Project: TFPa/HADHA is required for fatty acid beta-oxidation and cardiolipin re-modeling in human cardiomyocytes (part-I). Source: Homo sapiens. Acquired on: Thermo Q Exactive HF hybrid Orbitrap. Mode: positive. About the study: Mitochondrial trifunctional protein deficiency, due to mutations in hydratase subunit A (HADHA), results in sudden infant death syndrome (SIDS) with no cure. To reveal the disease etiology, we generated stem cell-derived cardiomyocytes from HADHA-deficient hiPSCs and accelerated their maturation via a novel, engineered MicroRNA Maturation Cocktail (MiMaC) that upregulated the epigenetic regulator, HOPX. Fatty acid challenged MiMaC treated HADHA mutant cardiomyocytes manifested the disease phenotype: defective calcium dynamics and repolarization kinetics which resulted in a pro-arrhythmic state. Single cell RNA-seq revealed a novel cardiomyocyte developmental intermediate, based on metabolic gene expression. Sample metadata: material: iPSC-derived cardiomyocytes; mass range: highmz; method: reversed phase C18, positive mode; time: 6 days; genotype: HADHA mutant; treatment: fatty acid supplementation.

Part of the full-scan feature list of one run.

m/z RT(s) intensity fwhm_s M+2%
1747.521 640 4.8e4 1 -
1220.003 640 4.6e4 2 42
1636.461 641 3.0e5 4 61
1246.017 641 9.5e4 2 44
1733.560 641 8.3e4 1 -
1720.512 641 5.6e4 5 75
1695.486 641 3.1e4 3 -
1759.572 641 1.9e5 3 -
1481.326 641 1.0e5 4 -
1752.520 641 6.3e4 3 70
1785.588 642 1.7e5 3 -
1631.506 642 1.2e5 3 71
1779.538 642 9.2e4 4 32
1780.534 642 5.5e4 3 -
1678.444 642 4.5e4 2 64
1707.465 642 4.1e4 3 -
1751.460 642 3.6e4 1 -
1804.403 642 3.5e4 2 -
1916.398 642 5.4e4 4 -
1452.995 642 3.2e4 7 102
1774.462 642 2.7e5 4 38
1506.339 642 1.8e5 5 -
1732.489 642 1.2e5 5 -
1480.325 642 1.2e5 3 -
1746.427 642 1.1e5 3 94
1715.775 642 1.1e5 2 -
1704.467 642 1.1e5 4 -
1689.696 642 9.6e4 2 -
1811.602 642 7.2e4 3 -
1741.657 642 7.1e4 2 -
1716.638 642 6.7e4 1 -
1830.414 642 6.4e4 4 -
1688.752 642 6.3e4 3 -
1804.534 642 5.2e4 3 75
1910.463 643 3.2e4 2 -
1730.483 643 1.6e5 5 -
1856.430 643 7.1e4 6 -
1777.482 643 5.4e4 2 -
1798.476 643 2.9e5 4 -
1801.483 643 2.3e5 4 -
